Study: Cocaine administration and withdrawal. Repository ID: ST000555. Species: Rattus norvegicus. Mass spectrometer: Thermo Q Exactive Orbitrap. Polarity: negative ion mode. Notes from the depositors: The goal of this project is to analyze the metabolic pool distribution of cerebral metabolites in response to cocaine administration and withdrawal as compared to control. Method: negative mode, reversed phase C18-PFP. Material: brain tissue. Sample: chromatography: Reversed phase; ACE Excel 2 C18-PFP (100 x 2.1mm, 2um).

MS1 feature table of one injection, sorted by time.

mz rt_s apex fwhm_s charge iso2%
850.3 347 3.3e4 3 1 -
387.2 347 3.2e4 3 - -
556.3 347 2.8e4 2 1 -
826.5 347 2.6e4 5 - -
894.2 347 2.5e4 4 - -
400.7 347 2.3e4 2 - -
523.3 347 2.3e4 2 - -
967.1 347 1.6e4 2 - -
412.6 347 1.5e4 3 - -
567.6 347 1.4e4 4 - -
383.5 347 1.3e4 3 - -
699.7 347 1.1e4 2 - -
584.3 347 1.1e4 2 - -
326.9 347 9.0e3 2 - -
837.6 347 8.5e3 2 - -
539.0 347 8.5e3 3 - -
680.0 347 5.7e3 3 - -
545.6 347 5.6e3 3 - -
334.4 348 5.1e4 1 - -
535.6 348 5.1e4 4 - -
329.3 348 4.1e4 2 - -
751.9 348 3.7e4 1 - -
313.3 348 3.4e4 2 - -
602.0 348 3.3e4 3 - -
691.5 348 3.2e4 3 - -
271.3 348 3.1e4 2 - -
453.1 348 2.5e4 1 - -
707.7 348 2.3e4 2 - -
854.6 348 2.3e4 5 - -
820.8 348 2.1e4 5 - -
898.6 348 1.9e4 6 - -
952.4 348 1.8e4 3 - -
779.2 348 1.8e4 6 - -
537.7 348 1.8e4 1 - -
501.4 348 1.7e4 5 - -
531.4 348 1.7e4 4 - -
135.0 348 1.5e4 6 - -
635.6 348 1.5e4 4 - -
93.0 348 1.5e4 2 - -
321.3 348 1.4e4 4 - -
414.8 348 1.3e4 3 - -
970.7 348 1.3e4 5 - -
539.3 348 1.2e4 2 - -
935.1 348 1.1e4 2 - -
947.9 348 1.1e4 3 - -
243.3 348 1.1e4 3 - -
161.2 348 1.1e4 3 - -
401.3 348 1.1e4 5 - -
189.2 348 1.0e4 6 - -
741.6 348 1.0e4 3 1 -
474.4 348 8.9e3 7 - -
573.2 348 7.7e3 6 - -
599.5 348 6.7e3 3 - -
570.5 348 6.3e3 4 - -
459.4 348 5.3e4 3 - -
417.4 348 5.2e4 3 - -
621.7 348 2.7e4 11 - -
691.0 348 2.6e4 3 1 -
241.2 348 2.5e4 2 - -
658.9 348 2.2e4 3 - -
895.9 348 2.1e4 6 - -
504.4 348 2.0e4 2 - -
689.7 348 1.7e4 3 - -
943.8 348 1.6e4 3 1 -
708.2 348 1.6e4 3 - -
608.2 348 1.5e4 3 - -
452.6 348 1.3e4 3 - -
677.6 348 1.3e4 3 - -
87.0 348 1.3e4 7 - -
762.7 348 1.2e4 4 - -
824.4 348 1.2e4 2 - -
502.5 348 1.1e4 4 - -
439.6 348 1.1e4 4 - -
179.0 348 9.3e3 2 - -
897.7 348 7.8e3 4 - -
207.2 348 6.8e3 4 - -
355.3 348 6.7e3 5 - -
925.4 348 2.9e4 3 1 -
729.1 348 2.7e4 3 - -
917.3 348 2.6e4 3 1 -
516.8 348 2.6e4 4 - -
726.7 348 2.4e4 3 - -
910.2 348 1.9e4 3 1 -
295.3 348 1.9e4 3 - -
870.4 348 1.8e4 3 - -
821.8 348 1.8e4 4 - -
884.6 348 1.8e4 8 - -
233.3 348 1.4e4 4 - -
892.5 348 1.3e4 3 - -
465.4 348 1.0e4 4 - -
734.6 348 8.9e3 4 - -
601.2 348 8.6e3 4 - -
520.5 348 8.3e3 3 - -
223.1 348 5.6e3 9 - -
857.5 349 5.5e4 3 - -
924.1 349 1.7e4 2 - -
915.6 349 1.6e4 6 - -
985.6 349 1.5e4 3 1 -
818.4 349 1.4e4 5 - -
687.4 349 1.1e4 4 - -
